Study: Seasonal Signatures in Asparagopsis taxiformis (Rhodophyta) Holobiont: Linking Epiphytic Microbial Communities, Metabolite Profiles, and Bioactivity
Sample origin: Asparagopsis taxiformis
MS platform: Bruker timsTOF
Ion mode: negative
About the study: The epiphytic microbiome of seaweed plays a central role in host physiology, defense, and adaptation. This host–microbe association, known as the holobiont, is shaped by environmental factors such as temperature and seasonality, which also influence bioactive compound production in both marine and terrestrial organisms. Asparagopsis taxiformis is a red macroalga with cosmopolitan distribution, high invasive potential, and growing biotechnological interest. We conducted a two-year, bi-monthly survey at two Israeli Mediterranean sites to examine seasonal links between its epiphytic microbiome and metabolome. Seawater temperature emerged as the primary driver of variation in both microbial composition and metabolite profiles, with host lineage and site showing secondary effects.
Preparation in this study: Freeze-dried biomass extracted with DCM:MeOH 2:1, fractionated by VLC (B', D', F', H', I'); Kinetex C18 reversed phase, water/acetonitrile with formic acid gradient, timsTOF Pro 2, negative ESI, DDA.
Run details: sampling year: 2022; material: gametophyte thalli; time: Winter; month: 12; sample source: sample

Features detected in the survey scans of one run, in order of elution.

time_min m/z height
8.01 636.516 9.0e4
8.01 634.518 3.6e4
8.01 642.510 3.4e4
8.01 160.843 2.9e4
8.01 238.754 1.9e4
8.01 240.752 1.8e4
8.01 657.003 1.7e4
8.01 162.841 1.4e4
8.01 158.845 1.4e4
8.01 686.499 1.3e4
8.01 574.600 1.2e4
8.01 576.598 9.9e3
8.01 655.004 9.4e3
8.01 738.566 8.9e3
8.01 558.604 8.8e3
8.01 694.975 8.8e3
8.01 560.603 8.3e3
8.01 718.440 8.1e3
8.01 692.978 7.9e3
8.01 688.498 7.1e3
8.01 736.568 7.0e3
8.01 740.564 6.9e3
8.01 720.438 6.6e3
8.01 236.756 6.4e3
8.04 684.502 1.4e4
8.04 734.930 7.4e3
8.04 682.504 7.1e3
8.07 736.928 2.1e4
8.07 740.922 1.4e4
8.07 627.297 8.8e3
8.07 253.218 8.2e3
8.10 656.017 1.4e4
8.10 660.009 7.1e3
8.10 654.020 6.3e3
8.12 277.218 1.3e4
8.12 250.145 1.2e4
8.17 607.045 1.4e4
8.17 605.048 8.8e3
8.25 286.740 1.8e4
8.25 284.742 8.7e3
